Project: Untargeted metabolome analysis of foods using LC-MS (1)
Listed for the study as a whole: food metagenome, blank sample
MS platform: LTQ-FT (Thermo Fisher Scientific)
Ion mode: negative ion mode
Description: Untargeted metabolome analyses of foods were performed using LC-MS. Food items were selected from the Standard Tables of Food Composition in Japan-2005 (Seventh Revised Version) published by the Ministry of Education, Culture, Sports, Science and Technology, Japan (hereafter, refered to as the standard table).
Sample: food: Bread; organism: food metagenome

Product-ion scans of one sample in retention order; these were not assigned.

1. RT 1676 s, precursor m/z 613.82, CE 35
strong (>30%): 554.14 567.02 570.40 595.91
medium (5-30%): 270.30 342.42 378.21 414.29 415.02 451.21 464.37 472.22 484.21 503.79 511.97 528.28 549.77 552.45 579.23 584.62 596.52 613.73

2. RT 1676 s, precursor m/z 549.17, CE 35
strong (>30%): 422.96 503.09
medium (5-30%): 308.07 328.92 410.97 418.69 442.62 460.38 504.15 512.59 513.24 517.08 519.51 531.57 532.44
weak (<5%): 330.15 481.56 483.50 489.18

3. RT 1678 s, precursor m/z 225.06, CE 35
strong (>30%): 178.95 181.02
medium (5-30%): 207.05

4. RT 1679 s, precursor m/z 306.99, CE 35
strong (>30%): 271.08

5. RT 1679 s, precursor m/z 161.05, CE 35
strong (>30%): 128.92 130.95
medium (5-30%): 58.96 70.81 72.95 80.89 82.88 84.96 88.86 96.94 98.92 100.95 112.87 132.77 142.99
weak (<5%): 116.95 140.97

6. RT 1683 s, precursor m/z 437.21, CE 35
strong (>30%): 218.11
medium (5-30%): 346.08 403.98 428.85
weak (<5%): 232.86

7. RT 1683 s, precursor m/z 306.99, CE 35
strong (>30%): 271.01
medium (5-30%): 272.20 273.10
weak (<5%): 181.15 263.13

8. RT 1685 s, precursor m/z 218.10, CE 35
strong (>30%): 87.92
medium (5-30%): 145.95

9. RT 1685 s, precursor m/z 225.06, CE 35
strong (>30%): 179.05 181.09
weak (<5%): 162.93 207.16

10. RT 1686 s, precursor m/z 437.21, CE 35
strong (>30%): 218.16
medium (5-30%): 391.31
weak (<5%): 310.12 399.18

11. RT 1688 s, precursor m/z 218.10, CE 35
strong (>30%): 87.91
medium (5-30%): 146.02

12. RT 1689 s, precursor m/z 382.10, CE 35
strong (>30%): 206.11 250.10
medium (5-30%): 133.97 266.07 364.02
weak (<5%): 114.87

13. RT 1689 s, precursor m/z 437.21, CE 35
strong (>30%): 218.17
medium (5-30%): 400.98
weak (<5%): 239.19 317.18 379.17 420.06

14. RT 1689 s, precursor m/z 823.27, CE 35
strong (>30%): 763.47 791.51 804.99
medium (5-30%): 330.82 480.97 559.49 567.23 604.31 658.49 675.68 681.46 714.63 768.90 776.50 802.34

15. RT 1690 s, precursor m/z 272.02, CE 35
strong (>30%): 169.96 199.94 225.96 242.02
medium (5-30%): 156.05 171.89 197.84 227.83
weak (<5%): 125.98 212.15 216.23 240.15 240.90 243.08 253.99

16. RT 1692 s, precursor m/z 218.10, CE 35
strong (>30%): 87.88
medium (5-30%): 145.99

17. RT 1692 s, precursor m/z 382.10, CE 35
strong (>30%): 206.03
medium (5-30%): 134.07 250.10 266.13 364.20
weak (<5%): 337.53

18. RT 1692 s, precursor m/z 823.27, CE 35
strong (>30%): 246.10 382.05 417.38 685.78 760.74 774.88 776.82 804.42 805.08
medium (5-30%): 271.43 347.07 603.35 618.67 621.37 749.94

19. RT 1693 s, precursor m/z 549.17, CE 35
strong (>30%): 503.15 513.17 531.17
medium (5-30%): 171.30 179.52 181.07 242.18 332.24 423.02 442.69 451.93 459.16 467.42 480.76 490.89 504.10 529.31 532.26
weak (<5%): 243.03 340.85 395.28 457.19

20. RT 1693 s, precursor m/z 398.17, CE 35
strong (>30%): 174.07 218.06 249.09 352.01
medium (5-30%): 129.97 146.19 170.77 174.92 176.11 195.80 200.08 219.03 242.28 278.03 308.16 310.96 340.03 362.42 368.41 380.08
weak (<5%): 235.97 245.95

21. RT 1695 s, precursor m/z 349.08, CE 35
strong (>30%): 124.93
medium (5-30%): 223.03

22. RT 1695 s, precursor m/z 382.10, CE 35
strong (>30%): 206.05 250.16
medium (5-30%): 114.95 134.05 266.18 364.05
weak (<5%): 232.05

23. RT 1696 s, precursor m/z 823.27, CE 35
strong (>30%): 552.00 660.55 728.89 733.00 774.83 792.45 805.71
medium (5-30%): 510.42 531.30 750.80 759.45 776.99 791.16 801.50 803.73

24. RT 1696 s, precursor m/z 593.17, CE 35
strong (>30%): 563.21 575.47
medium (5-30%): 251.14 281.16 364.94 370.37 386.30 431.05 459.61 463.42 467.36 476.48 532.58 557.18 561.30
weak (<5%): 244.23 405.37 497.18 522.14 547.11 548.35 549.08

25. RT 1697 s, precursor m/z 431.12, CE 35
strong (>30%): 179.10 251.14 305.25 387.39 395.41 413.14
medium (5-30%): 161.09 191.14 204.88 232.89 239.14 241.20 259.95 297.27 311.15 328.30 364.88 368.64 371.00 394.38 396.24 401.25

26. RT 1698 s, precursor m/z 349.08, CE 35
strong (>30%): 124.90
medium (5-30%): 223.10

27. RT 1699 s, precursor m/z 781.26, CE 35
strong (>30%): 446.04 619.19 661.13 663.33 691.16 693.30 736.65
medium (5-30%): 648.46 708.99 734.80 737.57 751.41

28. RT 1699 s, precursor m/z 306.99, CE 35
strong (>30%): 271.05
medium (5-30%): 288.05
weak (<5%): 251.21

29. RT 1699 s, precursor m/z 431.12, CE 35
strong (>30%): 179.02 251.03 305.21 413.20
medium (5-30%): 160.69 171.67 207.25 232.96 239.06 280.67 287.00 290.21 322.79 340.82 359.08 385.22 386.39 387.40 395.24 401.17 402.94 407.80

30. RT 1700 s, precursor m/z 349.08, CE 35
strong (>30%): 124.92 125.89
medium (5-30%): 223.06 223.93 260.04 292.75 305.94 314.23
weak (<5%): 194.06 206.28 252.08 278.00 287.95 311.78 331.17 331.82

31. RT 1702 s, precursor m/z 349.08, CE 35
strong (>30%): 124.98
medium (5-30%): 223.08

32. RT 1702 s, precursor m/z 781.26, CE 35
strong (>30%): 700.06 726.72 735.13 737.65 742.97 744.31 756.65
medium (5-30%): 383.48 618.43 670.62 736.52 745.57 762.41

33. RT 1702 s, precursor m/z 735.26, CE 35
strong (>30%): 675.32 693.35
medium (5-30%): 369.20 657.39
weak (<5%): 513.30 645.30 676.20 697.57

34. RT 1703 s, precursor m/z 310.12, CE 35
strong (>30%): 178.13
weak (<5%): 132.95 272.13

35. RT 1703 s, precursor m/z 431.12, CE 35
strong (>30%): 179.03 251.00 305.13 401.01 413.06
medium (5-30%): 165.07 207.11 233.11 277.00 281.08 300.91 315.05 331.20 341.44 355.34 363.12 374.99 385.20 386.12 386.76 387.53 395.06

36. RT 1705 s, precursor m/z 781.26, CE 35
strong (>30%): 387.96 528.56 611.72 644.40 709.42 735.60 736.56 745.71 765.79
medium (5-30%): 600.85 661.16 734.91 742.69 744.90

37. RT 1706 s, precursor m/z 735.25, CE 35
strong (>30%): 675.23 693.39
medium (5-30%): 369.26
weak (<5%): 513.22 657.42

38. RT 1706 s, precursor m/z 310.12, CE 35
strong (>30%): 178.03
weak (<5%): 132.89

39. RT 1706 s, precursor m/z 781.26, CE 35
strong (>30%): 692.34 761.36 763.43
medium (5-30%): 344.42 432.43 505.34 602.40 606.21 620.69 662.04 695.77 733.38 737.57 746.01 750.49 751.72 752.33 758.81 764.32

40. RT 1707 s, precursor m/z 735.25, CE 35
strong (>30%): 676.33 694.35
medium (5-30%): 369.22 397.14 658.52 692.73 693.49 699.96 705.12 706.02
weak (<5%): 638.20 689.90 722.15

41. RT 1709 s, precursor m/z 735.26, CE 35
strong (>30%): 675.28 693.31
medium (5-30%): 369.24 657.29

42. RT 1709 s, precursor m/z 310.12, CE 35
strong (>30%): 177.99
weak (<5%): 132.98

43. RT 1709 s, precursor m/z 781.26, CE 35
strong (>30%): 477.25 535.23 554.28 602.57 620.30 722.36 736.08 738.71
medium (5-30%): 607.57 619.61 680.19 683.90 763.82

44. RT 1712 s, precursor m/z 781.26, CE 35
strong (>30%): 600.35 620.35 684.47 693.45 740.41 751.78 764.09
medium (5-30%): 745.54

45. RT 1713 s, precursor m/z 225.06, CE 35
strong (>30%): 179.01 181.11
medium (5-30%): 165.03 207.03
weak (<5%): 153.05

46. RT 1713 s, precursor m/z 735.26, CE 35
strong (>30%): 676.44 694.24
medium (5-30%): 369.29 370.21 484.45 658.33 675.75
weak (<5%): 410.12 565.01 582.05 715.59 719.00

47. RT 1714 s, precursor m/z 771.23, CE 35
strong (>30%): 735.22
medium (5-30%): 693.34

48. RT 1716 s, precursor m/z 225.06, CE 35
strong (>30%): 178.93 181.03
medium (5-30%): 165.08 207.06

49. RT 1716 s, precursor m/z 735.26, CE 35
strong (>30%): 676.22 694.41
medium (5-30%): 370.22 484.54 495.22 574.25 671.67 675.19 693.34 705.20 713.51 718.32 721.99 726.48
weak (<5%): 466.99 513.23 586.47 635.02 646.41 692.19 703.94 706.13

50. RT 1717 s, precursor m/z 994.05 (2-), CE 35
strong (>30%): 936.81 1984.09
medium (5-30%): 735.10 937.71 973.29 976.39 977.31 1515.83
weak (<5%): 454.20 677.79 867.86 929.11 1516.66

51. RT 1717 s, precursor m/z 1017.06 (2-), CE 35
strong (>30%): 1997.18

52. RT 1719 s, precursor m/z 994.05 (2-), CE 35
strong (>30%): 936.82
medium (5-30%): 454.35 677.47 734.88 735.61 810.41 859.03 867.79 915.96 927.90 928.58 937.73 972.55 973.15 973.77 976.43 1355.78 1470.79 1471.72 1515.74 1516.81
weak (<5%): 794.75

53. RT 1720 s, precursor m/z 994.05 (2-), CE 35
strong (>30%): 735.02 936.85
medium (5-30%): 339.27 454.28 677.57 726.03 810.38 867.80 916.15 928.63 964.13 973.05 973.76 976.63 1355.70 1356.87 1452.61 1472.00 1515.83 1516.78 1927.70 1979.64

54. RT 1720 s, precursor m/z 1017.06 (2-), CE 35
strong (>30%): 1936.16 1981.50
medium (5-30%): 575.46 955.64 957.80 962.81 971.32 973.46 998.97 1974.58
weak (<5%): 1938.02 1964.32 1977.69

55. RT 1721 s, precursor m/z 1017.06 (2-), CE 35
strong (>30%): 894.89 980.68 995.00 1929.75 1981.09 1988.84 1994.09
medium (5-30%): 786.50 858.72 870.46 939.09 940.64 1498.77 1788.59 1881.68 1900.44 1938.34 1968.93 1986.52 1990.65 1996.11 1998.50

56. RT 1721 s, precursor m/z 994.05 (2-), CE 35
strong (>30%): 937.00 937.76 973.47
medium (5-30%): 454.24 677.48 678.17 735.28 736.24 747.19 810.59 858.75 867.63 868.38 916.57 928.39 964.29 976.79 977.66 1356.66 1471.78 1515.95 1516.78

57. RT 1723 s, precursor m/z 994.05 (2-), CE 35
strong (>30%): 936.80
medium (5-30%): 677.83 735.12 810.14 823.09 858.90 867.80 915.95 972.84 976.70 1355.78 1453.85 1471.73 1515.79 1516.76 1891.50 1971.42
weak (<5%): 339.27 712.87 973.72 1009.35 1356.83

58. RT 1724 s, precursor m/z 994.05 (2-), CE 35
strong (>30%): 936.85
medium (5-30%): 339.19 735.20 858.62 867.52 868.27 927.94 928.96 937.59 964.63 973.38 977.12 977.98 985.53 1355.81 1356.68 1470.64 1471.74 1472.82 1515.79 1516.72
weak (<5%): 677.42

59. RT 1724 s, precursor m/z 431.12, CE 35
strong (>30%): 179.04 233.05 251.03 305.19 413.19
medium (5-30%): 132.98 163.15 164.92 177.10 252.78 254.45 267.14 311.38 313.44 322.85 339.36 356.19 384.59 386.19 386.95 391.04 401.13

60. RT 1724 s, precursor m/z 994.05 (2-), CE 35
strong (>30%): 937.21
medium (5-30%): 339.16 677.76 735.93 868.12 928.42 938.13 973.50 976.98 977.72 985.80 1453.72 1516.44
weak (<5%): 454.30 737.48 859.25 930.70 964.63 974.14 1474.02 1517.36 1858.12

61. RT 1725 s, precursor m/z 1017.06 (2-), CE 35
strong (>30%): 1978.00 1995.78
medium (5-30%): 681.06 728.15 885.43 928.36 984.11 995.01 998.39 1848.26 1911.85 1916.38 1927.25 1945.06 1950.47 1962.27 1968.39 1969.63 1986.09 1987.78 1991.80 1999.40

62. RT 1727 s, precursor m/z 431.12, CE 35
strong (>30%): 179.08 250.94 305.17 413.10
medium (5-30%): 147.23 152.93 160.92 189.02 233.13 239.01 298.79 341.33 358.98 365.03 370.97 385.29 386.83 394.94 401.09 411.19 413.78
weak (<5%): 253.05

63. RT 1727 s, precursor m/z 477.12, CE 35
strong (>30%): 431.12
medium (5-30%): 245.23 305.21 415.12 433.29 459.07
weak (<5%): 392.44
